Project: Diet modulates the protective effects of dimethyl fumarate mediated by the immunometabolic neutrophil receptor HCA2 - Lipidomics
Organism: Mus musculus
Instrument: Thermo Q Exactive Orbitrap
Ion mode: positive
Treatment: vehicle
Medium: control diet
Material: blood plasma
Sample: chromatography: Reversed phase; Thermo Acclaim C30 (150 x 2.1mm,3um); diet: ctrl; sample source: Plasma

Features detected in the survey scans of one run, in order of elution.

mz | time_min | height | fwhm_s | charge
1099.9656 | 22.54 | 1.5e6 | 8 | 1
995.9021 | 22.54 | 1.4e6 | 14 | -
1047.9335 | 22.54 | 1.4e6 | 14 | 1
1021.9177 | 22.54 | 1.2e6 | 17 | 1
850.8629 | 22.54 | 6.3e5 | 13 | 1
960.9370 | 22.54 | 4.8e5 | 17 | 1
1145.0262 | 22.54 | 3.7e5 | 11 | 1
997.9079 | 22.54 | 3.5e5 | 9 | -
965.9352 | 22.58 | 1.2e6 | 13 | 1
939.8765 | 22.58 | 8.9e5 | 12 | 1
934.9208 | 22.58 | 8.2e5 | 12 | 1
969.8875 | 22.58 | 6.7e5 | 13 | 1
855.8175 | 22.58 | 5.4e5 | 13 | 1
661.6508 | 22.58 | 2.8e5 | 13 | 1
1171.0424 | 22.61 | 3.5e5 | 10 | 1
1331.2570 | 22.64 | 2.2e6 | 9 | 1
1083.0115 | 22.64 | 1.3e6 | 11 | 1
1030.9788 | 22.64 | 1.1e6 | 15 | 1
1004.9626 | 22.64 | 1.1e6 | 13 | 1
1121.0258 | 22.64 | 8.8e5 | 13 | 1
913.8611 | 22.64 | 7.3e5 | 9 | 1
916.9102 | 22.64 | 5.8e5 | 15 | 1
908.9052 | 22.64 | 5.5e5 | 9 | 1
1087.9660 | 22.64 | 5.0e5 | 11 | 1
1336.2095 | 22.64 | 4.9e5 | 9 | 1
1035.9342 | 22.64 | 4.4e5 | 15 | 1
921.8653 | 22.64 | 4.2e5 | 15 | 1
965.8912 | 22.64 | 3.8e5 | 17 | 1
1125.9811 | 22.64 | 3.5e5 | 13 | 1
1056.9949 | 22.67 | 1.6e6 | 11 | 1
890.8948 | 22.67 | 8.9e5 | 12 | 1
895.8503 | 22.67 | 6.8e5 | 11 | 1
1061.9503 | 22.67 | 6.7e5 | 11 | 1
1009.9182 | 22.67 | 4.2e5 | 13 | 1
1109.0263 | 22.70 | 1.3e6 | 9 | 1
979.9074 | 22.70 | 8.9e5 | 16 | -
978.9470 | 22.70 | 6.9e5 | 12 | 1
1113.9815 | 22.70 | 5.4e5 | 9 | 1
983.9016 | 22.70 | 2.5e5 | 12 | 1
981.9141 | 22.70 | 2.3e5 | 14 | -
675.6677 | 22.73 | 8.9e5 | 12 | 1
864.8789 | 22.73 | 6.1e5 | 13 | 1
1000.9677 | 22.73 | 4.7e5 | 13 | 1
869.8338 | 22.73 | 4.5e5 | 14 | 1
1005.9222 | 22.73 | 3.0e5 | 12 | 1
948.8827 | 22.73 | 2.9e5 | 12 | 1
948.9362 | 22.76 | 2.1e6 | 10 | 1
953.8914 | 22.76 | 2.1e6 | 10 | 1
1044.9948 | 22.76 | 1.7e6 | 14 | 1
875.7930 | 22.76 | 1.3e6 | 7 | -
881.7598 | 22.76 | 6.3e5 | 46 | 1
1147.0414 | 22.76 | 5.3e5 | 10 | 1
901.8084 | 22.76 | 5.1e5 | 7 | -
899.7945 | 22.76 | 4.9e5 | 26 | -
896.7715 | 22.76 | 4.9e5 | 45 | 1
877.7305 | 22.76 | 4.7e5 | 46 | 1
880.7490 | 22.76 | 4.4e5 | 69 | -
922.7918 | 22.76 | 4.3e5 | 12 | 1
316.1891 | 22.76 | 4.0e5 | 184 | 1
903.7461 | 22.76 | 3.0e5 | 55 | 1
846.7583 | 22.76 | 2.7e5 | 56 | 1
905.7608 | 22.76 | 2.7e5 | 108 | 1
829.8021 | 22.76 | 2.5e5 | 7 | 1
926.8207 | 22.76 | 2.4e5 | 7 | 1
901.7314 | 22.76 | 2.2e5 | 48 | 1
1097.0261 | 22.78 | 4.0e6 | 9 | 1
1101.9812 | 22.78 | 1.5e6 | 9 | 1
649.6523 | 22.78 | 1.5e6 | 11 | 1
922.9206 | 22.78 | 1.2e6 | 11 | 1
974.9525 | 22.78 | 1.2e6 | 16 | 1
980.9108 | 22.78 | 6.5e5 | 16 | -
1049.9503 | 22.78 | 6.2e5 | 14 | 1
677.6835 | 22.78 | 3.0e5 | 11 | 1
904.9091 | 22.78 | 2.7e5 | 13 | 1
1071.0108 | 22.82 | 3.5e6 | 11 | 1
927.8756 | 22.82 | 1.5e6 | 11 | 1
1075.9657 | 22.82 | 1.4e6 | 11 | 1
1018.9789 | 22.82 | 1.2e6 | 13 | 1
1023.9339 | 22.82 | 5.0e5 | 11 | 1
909.8660 | 22.82 | 2.3e5 | 14 | 1
1123.0423 | 22.85 | 3.0e6 | 9 | 1
1127.9972 | 22.85 | 1.3e6 | 9 | 1
1173.0585 | 22.85 | 2.9e5 | 9 | 1
992.9632 | 22.88 | 7.1e5 | 12 | 1
997.9191 | 22.88 | 2.7e5 | 11 | 1
1059.0112 | 22.91 | 8.2e5 | 13 | 1
967.9082 | 22.91 | 3.1e5 | 10 | 1
962.9527 | 22.91 | 3.0e5 | 10 | 1
1111.0430 | 22.94 | 1.4e6 | 8 | 1
1115.9982 | 22.94 | 5.9e5 | 10 | 1
1032.9951 | 22.94 | 5.3e5 | 13 | 1
1063.9670 | 22.94 | 3.2e5 | 13 | 1
1399.3207 | 22.94 | 2.8e5 | 8 | 1
1085.0273 | 22.97 | 1.4e6 | 11 | 1
1089.9825 | 22.97 | 6.3e5 | 11 | 1
1149.0574 | 22.97 | 4.5e5 | 11 | 1
941.8926 | 22.97 | 3.3e5 | 10 | 1
936.9373 | 22.97 | 2.4e5 | 10 | 1
1154.0135 | 22.97 | 2.2e5 | 11 | 1
1137.0575 | 23.01 | 2.4e5 | 10 | 1
1006.9788 | 23.01 | 2.3e5 | 14 | 1
1077.9816 | 23.06 | 8.0e5 | 11 | 1
981.9228 | 23.06 | 5.9e5 | 10 | 1
976.9678 | 23.06 | 5.8e5 | 10 | 1
1125.0570 | 23.08 | 3.3e6 | 9 | 1
1073.0262 | 23.08 | 1.8e6 | 11 | 1
1130.0120 | 23.08 | 1.5e6 | 9 | 1
1099.0420 | 23.11 | 3.3e6 | 11 | 1
1103.9969 | 23.11 | 1.5e6 | 12 | 1
1047.0101 | 23.11 | 7.8e5 | 12 | 1
1051.9657 | 23.11 | 3.3e5 | 12 | 1
955.9060 | 23.13 | 5.3e5 | 8 | 1
950.9516 | 23.13 | 4.6e5 | 8 | 1
677.6841 | 23.13 | 3.6e5 | 11 | 1
1002.9841 | 23.13 | 2.9e5 | 18 | 1
1007.9383 | 23.13 | 2.5e5 | 16 | 1
1151.0725 | 23.16 | 6.0e5 | 12 | 1
1156.0278 | 23.16 | 2.4e5 | 12 | 1
1020.9945 | 23.19 | 4.5e5 | 10 | 1
1025.9498 | 23.19 | 2.2e5 | 10 | 1
1087.0423 | 23.24 | 7.3e5 | 12 | 1
1139.0733 | 23.24 | 3.7e5 | 13 | 1
1091.9978 | 23.24 | 3.3e5 | 12 | 1
1118.0133 | 23.24 | 3.0e5 | 14 | 1
1113.0578 | 23.28 | 6.4e5 | 14 | 1
1061.0263 | 23.28 | 2.9e5 | 12 | 1
1101.0581 | 23.39 | 1.8e6 | 10 | 1
1127.0737 | 23.39 | 1.5e6 | 13 | 1
1106.0133 | 23.39 | 7.7e5 | 10 | 1
1132.0287 | 23.39 | 6.8e5 | 13 | 1
1153.0890 | 23.42 | 7.6e5 | 11 | 1
1158.0441 | 23.42 | 3.9e5 | 11 | 1
1075.0423 | 23.44 | 4.6e5 | 13 | 1
1079.9984 | 23.44 | 2.2e5 | 11 | 1
1141.0893 | 23.56 | 2.4e5 | 15 | 1
1115.0738 | 23.58 | 2.8e5 | 11 | 1
1155.1050 | 23.74 | 4.0e5 | 14 | 1
1129.0892 | 23.76 | 4.7e5 | 11 | 1
1134.0447 | 23.76 | 2.5e5 | 11 | 1
369.3517 | 24.52 | 2.4e6 | 7 | 1
874.7872 | 24.52 | 2.3e6 | 7 | 1
690.6195 | 24.52 | 1.9e6 | 7 | 1
876.8018 | 24.52 | 1.7e6 | 7 | 1
695.5753 | 24.52 | 1.2e6 | 7 | 1
900.8031 | 24.52 | 9.6e5 | 7 | 1
872.7719 | 24.52 | 8.9e5 | 7 | 1
902.8190 | 24.52 | 8.6e5 | 7 | -
666.6194 | 24.52 | 8.2e5 | 7 | 1
879.7428 | 24.52 | 7.3e5 | 7 | 1
898.7880 | 24.52 | 7.0e5 | 7 | 1
848.7713 | 24.52 | 6.1e5 | 7 | 1
671.5753 | 24.52 | 5.8e5 | 7 | 1
714.6196 | 24.52 | 5.0e5 | 7 | 1
896.7700 | 24.52 | 4.4e5 | 7 | 1
904.8311 | 24.52 | 3.7e5 | 7 | 1
922.7877 | 24.52 | 3.1e5 | 7 | -
850.7861 | 24.52 | 3.1e5 | 7 | 1
829.7993 | 24.52 | 2.8e5 | 7 | 1
926.8199 | 24.52 | 2.6e5 | 7 | 1
846.7564 | 24.52 | 2.4e5 | 7 | 1
920.7724 | 24.52 | 2.3e5 | 13 | -
874.7826 | 25.12 | 9.8e6 | 6 | 1
876.7973 | 25.12 | 8.1e6 | 6 | 1
369.3499 | 25.12 | 7.4e6 | 6 | 1
695.5715 | 25.12 | 5.2e6 | 6 | 1
690.6162 | 25.12 | 5.1e6 | 6 | 1
902.8135 | 25.12 | 3.9e6 | 6 | 1
872.7675 | 25.12 | 3.8e6 | 6 | 1
900.7976 | 25.12 | 3.7e6 | 6 | 1
898.7825 | 25.12 | 3.0e6 | 6 | 1
671.5716 | 25.12 | 3.0e6 | 6 | 1
666.6162 | 25.12 | 2.9e6 | 6 | 1
879.7382 | 25.12 | 2.9e6 | 6 | 1
848.7673 | 25.12 | 2.4e6 | 6 | 1
881.7530 | 25.12 | 2.4e6 | 6 | 1
896.7664 | 25.12 | 1.5e6 | 9 | 1
850.7815 | 25.12 | 1.4e6 | 6 | 1
714.6161 | 25.12 | 1.4e6 | 6 | 1
829.7953 | 25.12 | 1.3e6 | 6 | 1
877.7245 | 25.12 | 1.2e6 | 6 | 1
719.5715 | 25.12 | 1.1e6 | 6 | 1
905.7542 | 25.12 | 9.9e5 | 6 | 1
577.5172 | 25.12 | 9.9e5 | 6 | 1
846.7521 | 25.12 | 9.4e5 | 6 | 1
907.7703 | 25.12 | 9.3e5 | 6 | 1
903.7403 | 25.12 | 8.9e5 | 6 | 1
853.7230 | 25.12 | 7.7e5 | 6 | 1
575.5009 | 25.12 | 7.7e5 | 6 | -
927.8149 | 25.12 | 7.5e5 | 7 | -
603.5322 | 25.12 | 6.6e5 | 6 | 1
930.8439 | 25.12 | 6.4e5 | 8 | -
601.5168 | 25.12 | 6.4e5 | 6 | -
758.5682 | 25.12 | 5.2e5 | 6 | 1
855.7384 | 25.12 | 5.1e5 | 6 | 1
901.7268 | 25.12 | 5.0e5 | 6 | 1
786.5990 | 25.12 | 4.7e5 | 6 | 1
834.7516 | 25.12 | 4.4e5 | 7 | 1
927.7389 | 25.12 | 4.4e5 | 6 | 1
929.7539 | 25.12 | 4.2e5 | 8 | -
851.7081 | 25.12 | 3.3e5 | 6 | -
